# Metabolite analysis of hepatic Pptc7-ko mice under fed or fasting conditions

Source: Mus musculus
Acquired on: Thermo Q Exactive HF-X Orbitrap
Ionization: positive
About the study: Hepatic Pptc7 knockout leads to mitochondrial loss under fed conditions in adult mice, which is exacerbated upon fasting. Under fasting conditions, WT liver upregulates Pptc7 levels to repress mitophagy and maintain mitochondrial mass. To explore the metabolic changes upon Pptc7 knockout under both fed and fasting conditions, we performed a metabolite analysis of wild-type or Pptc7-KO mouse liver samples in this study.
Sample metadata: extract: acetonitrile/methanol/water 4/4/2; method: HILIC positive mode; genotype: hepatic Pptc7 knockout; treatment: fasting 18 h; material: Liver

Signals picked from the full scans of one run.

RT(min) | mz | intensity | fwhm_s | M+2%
7.20 | 766.5341 | 7.6e5 | 6 | -
7.20 | 836.5440 | 6.3e5 | 5 | -
7.20 | 793.0523 | 6.2e5 | 9 | -
7.20 | 881.5008 | 4.7e5 | 7 | -
7.20 | 627.5332 | 4.5e5 | 8 | -
7.20 | 333.3339 | 3.5e5 | 11 | -
7.20 | 231.2508 | 3.2e5 | 8 | -
7.20 | 178.0720 | 2.9e5 | 3 | -
7.20 | 192.1049 | 2.9e5 | 4 | -
7.21 | 158.1173 | 2.3e6 | 6 | -
7.21 | 288.2527 | 9.4e5 | 9 | -
7.21 | 138.0426 | 5.0e5 | 4 | -
7.21 | 155.1176 | 3.4e5 | 8 | -
7.21 | 139.1309 | 3.1e5 | 10 | -
7.21 | 202.2162 | 3.0e5 | 10 | -
7.22 | 130.1225 | 1.1e6 | 8 | -
7.22 | 307.0432 | 1.1e6 | 4 | -
7.22 | 88.1125 | 8.6e5 | 12 | -
7.22 | 156.1017 | 7.7e5 | 7 | -
7.22 | 148.0424 | 7.4e5 | 11 | -
7.22 | 332.0958 | 5.5e5 | 4 | -
7.23 | 865.5260 | 2.3e6 | 8 | -
7.23 | 131.0814 | 8.2e5 | 8 | -
7.23 | 794.0595 | 7.7e5 | 7 | -
7.23 | 805.0510 | 5.7e5 | 6 | -
7.23 | 540.3299 | 5.3e5 | 5 | -
7.23 | 230.1859 | 4.6e5 | 4 | -
7.23 | 196.1805 | 4.4e5 | 7 | -
7.23 | 313.2841 | 4.3e5 | 8 | -
7.23 | 212.1178 | 2.9e5 | 7 | -
7.23 | 838.5543 | 2.9e5 | 3 | -
7.24 | 102.0916 | 3.0e6 | 8 | -
7.24 | 124.0869 | 2.2e6 | 7 | -
7.24 | 680.4783 | 9.4e5 | 9 | -
7.24 | 186.1849 | 7.5e5 | 7 | -
7.24 | 415.2101 | 6.2e5 | 9 | -
7.24 | 132.1018 | 5.7e5 | 9 | -
7.24 | 74.0606 | 5.5e5 | 8 | -
7.24 | 166.1336 | 3.8e5 | 7 | -
7.24 | 874.0582 | 3.4e5 | 7 | -
7.24 | 99.0807 | 3.3e5 | 7 | -
7.24 | 191.0401 | 2.9e5 | 4 | -
7.24 | 799.5439 | 2.9e5 | 7 | -
7.24 | 154.0972 | 2.8e5 | 5 | -
7.25 | 158.1537 | 1.5e6 | 7 | -
7.25 | 472.3413 | 1.2e6 | 5 | -
7.25 | 685.4348 | 1.2e6 | 9 | -
7.25 | 130.0861 | 1.0e6 | 9 | -
7.25 | 584.3548 | 1.0e6 | 10 | -
7.25 | 913.5275 | 9.8e5 | 10 | -
7.25 | 562.3428 | 7.2e5 | 11 | -
7.25 | 893.5568 | 6.7e5 | 6 | -
7.25 | 509.4310 | 5.8e5 | 8 | -
7.25 | 288.2891 | 5.5e5 | 10 | -
7.25 | 441.3311 | 5.4e5 | 7 | -
7.25 | 701.4093 | 5.1e5 | 8 | -
7.25 | 262.1909 | 4.9e5 | 9 | -
7.25 | 118.0863 | 4.7e5 | 12 | -
7.25 | 891.5429 | 4.5e5 | 7 | -
7.25 | 180.1492 | 4.4e5 | 8 | -
7.25 | 302.3047 | 4.1e5 | 8 | -
7.25 | 176.1279 | 4.0e5 | 9 | -
7.25 | 197.1645 | 3.9e5 | 8 | -
7.25 | 738.4467 | 3.7e5 | 6 | -
7.25 | 246.2423 | 3.5e5 | 10 | -
7.25 | 100.1124 | 3.5e5 | 9 | -
7.25 | 764.5340 | 3.4e5 | 6 | -
7.25 | 917.5551 | 3.3e5 | 7 | -
7.25 | 110.0966 | 3.2e5 | 7 | -
7.25 | 377.2623 | 3.1e5 | 10 | -
7.26 | 120.0808 | 2.9e6 | 8 | -
7.26 | 165.1383 | 1.2e6 | 7 | -
7.26 | 148.1118 | 5.2e5 | 7 | -
7.26 | 526.2915 | 4.2e5 | 9 | -
7.26 | 184.1442 | 3.1e5 | 6 | -
7.26 | 586.8326 | 2.9e5 | 6 | -
7.27 | 194.1384 | 1.4e6 | 6 | -
7.27 | 101.0712 | 3.8e5 | 7 | -
7.27 | 192.9441 | 3.4e5 | 6 | -
7.27 | 163.1227 | 3.0e5 | 5 | -
7.28 | 143.1177 | 9.0e5 | 9 | -
7.28 | 114.0663 | 8.4e5 | 11 | -
7.28 | 115.0867 | 7.0e5 | 8 | -
7.28 | 137.1071 | 6.5e5 | 7 | -
7.28 | 151.1228 | 4.5e5 | 9 | -
7.28 | 194.1649 | 3.6e5 | 9 | -
7.28 | 474.3571 | 3.3e5 | 6 | -
7.28 | 172.1152 | 3.2e5 | 9 | -
7.29 | 104.1072 | 2.1e6 | 9 | -
7.29 | 111.0918 | 1.6e6 | 9 | -
7.29 | 107.9670 | 1.6e6 | 7 | -
7.29 | 721.5057 | 1.5e6 | 6 | 18
7.29 | 74.0970 | 1.3e6 | 8 | -
7.29 | 148.9932 | 1.3e6 | 7 | -
7.29 | 156.1129 | 1.2e6 | 6 | -
7.29 | 452.3728 | 1.2e6 | 5 | -
7.29 | 454.3882 | 1.1e6 | 6 | -
7.29 | 889.5260 | 9.2e5 | 8 | -
7.29 | 450.3581 | 8.7e5 | 5 | -
7.29 | 502.2772 | 8.4e5 | 6 | -
7.29 | 686.4383 | 6.4e5 | 9 | -
7.29 | 123.9407 | 5.2e5 | 6 | -
7.29 | 398.2409 | 4.4e5 | 9 | -
7.29 | 134.1174 | 3.9e5 | 5 | -
7.29 | 716.4341 | 3.8e5 | 8 | -
7.29 | 170.1285 | 3.3e5 | 6 | -
7.29 | 480.3080 | 3.3e5 | 13 | -
7.29 | 463.3269 | 3.2e5 | 6 | -
7.29 | 453.1667 | 3.1e5 | 7 | -
7.29 | 114.0915 | 3.0e5 | 8 | -
7.29 | 540.8314 | 2.9e5 | 6 | -
7.29 | 97.0764 | 2.9e5 | 7 | -
7.30 | 129.1022 | 3.2e6 | 7 | -
7.30 | 116.1071 | 3.1e6 | 12 | -
7.30 | 172.0941 | 1.0e6 | 6 | -
7.30 | 216.1202 | 8.6e5 | 6 | -
7.30 | 177.1383 | 7.9e5 | 10 | -
7.30 | 253.2383 | 5.9e5 | 6 | -
7.30 | 112.0871 | 4.9e5 | 14 | -
7.30 | 255.2187 | 4.3e5 | 7 | -
7.31 | 376.2586 | 1.0e6 | 12 | -
7.31 | 482.3233 | 5.8e5 | 13 | -
7.31 | 102.0341 | 5.5e5 | 10 | -
7.31 | 878.5671 | 5.4e5 | 3 | -
7.31 | 876.5504 | 5.1e5 | 3 | -
7.31 | 895.5674 | 4.3e5 | 9 | -
7.31 | 300.0724 | 4.3e5 | 9 | -
7.31 | 760.4600 | 4.2e5 | 5 | -
7.31 | 473.2642 | 3.4e5 | 6 | -
7.32 | 236.1753 | 5.5e5 | 10 | -
7.32 | 225.0292 | 4.0e5 | 5 | -
7.32 | 816.5882 | 3.4e5 | 5 | -
7.32 | 184.0027 | 3.1e5 | 5 | -
7.33 | 428.3733 | 2.3e6 | 5 | -
7.33 | 412.3415 | 1.0e6 | 4 | -
7.33 | 941.5551 | 4.9e5 | 3 | -
7.33 | 606.8699 | 4.8e5 | 7 | -
7.33 | 939.5417 | 4.2e5 | 4 | -
7.33 | 915.5394 | 3.3e5 | 8 | -
7.33 | 267.0082 | 2.9e5 | 6 | -
7.34 | 852.5494 | 2.2e6 | 4 | -
7.34 | 860.6150 | 1.3e6 | 3 | -
7.34 | 790.5732 | 1.3e6 | 3 | -
7.34 | 870.5395 | 1.2e6 | 3 | -
7.34 | 848.6123 | 9.5e5 | 3 | -
7.34 | 868.5255 | 3.9e5 | 2 | -
7.34 | 846.5961 | 3.4e5 | 2 | -
7.34 | 94.0454 | 3.1e5 | 6 | -
7.35 | 766.5726 | 1.6e6 | 4 | -
7.35 | 872.5562 | 1.3e6 | 3 | -
7.35 | 818.6035 | 1.2e6 | 3 | -
7.35 | 842.5623 | 9.6e5 | 3 | -
7.35 | 843.0647 | 3.4e5 | 2 | -
7.35 | 848.5536 | 1.6e6 | 4 | -
7.35 | 824.6145 | 1.4e6 | 4 | -
7.35 | 800.9878 | 1.1e6 | 4 | -
7.35 | 812.2052 | 1.0e6 | 3 | -
7.35 | 831.0664 | 8.3e5 | 3 | -
7.35 | 832.0709 | 7.4e5 | 2 | -
7.36 | 794.6039 | 2.3e6 | 4 | 24
7.36 | 818.5650 | 1.7e6 | 4 | -
7.36 | 826.5323 | 1.4e6 | 4 | -
7.36 | 910.5513 | 7.6e5 | 5 | -
7.36 | 808.0681 | 7.2e5 | 5 | -
7.36 | 829.0523 | 4.8e5 | 3 | -
7.37 | 792.5879 | 1.5e6 | 3 | -
7.37 | 816.5482 | 1.1e6 | 3 | -
7.37 | 422.7610 | 7.2e5 | 3 | -
7.37 | 864.6199 | 7.0e5 | 3 | -
7.37 | 819.0646 | 5.1e5 | 5 | -
7.38 | 813.5453 | 1.0e6 | 3 | -
7.38 | 904.5345 | 7.2e5 | 3 | -
7.38 | 887.5562 | 6.8e5 | 2 | -
7.38 | 806.0572 | 6.7e5 | 3 | -
7.38 | 886.5506 | 6.6e5 | 3 | -
7.38 | 807.0633 | 6.0e5 | 4 | -
7.38 | 384.3097 | 3.5e5 | 5 | -
7.39 | 802.5349 | 3.2e6 | 3 | -
7.39 | 768.5519 | 2.5e6 | 4 | -
7.39 | 768.5884 | 2.0e6 | 3 | -
7.39 | 794.0577 | 7.5e5 | 3 | -
7.40 | 800.6159 | 1.9e6 | 4 | -
7.40 | 335.2686 | 1.8e6 | 6 | -
7.40 | 795.0630 | 6.3e5 | 5 | -
7.41 | 824.5519 | 1.5e6 | 3 | -
7.43 | 184.0731 | 3.5e6 | 6 | -
7.43 | 769.5552 | 1.5e6 | 6 | -
7.43 | 875.5071 | 1.1e6 | 3 | -
7.43 | 771.0605 | 7.8e5 | 2 | -
7.43 | 787.0259 | 7.1e5 | 2 | -
7.43 | 742.5374 | 3.7e5 | 4 | -
7.44 | 746.5664 | 2.8e6 | 3 | -
7.44 | 862.5523 | 2.4e6 | 4 | 27
7.44 | 781.0516 | 1.8e6 | 3 | 18
7.44 | 816.6205 | 1.6e6 | 4 | 28
7.44 | 778.0445 | 1.6e6 | 2 | -
7.44 | 398.7613 | 1.5e6 | 3 | -
7.44 | 856.5378 | 1.4e6 | 3 | -
7.44 | 840.5602 | 1.1e6 | 4 | 38
7.44 | 777.5409 | 9.5e5 | 2 | -
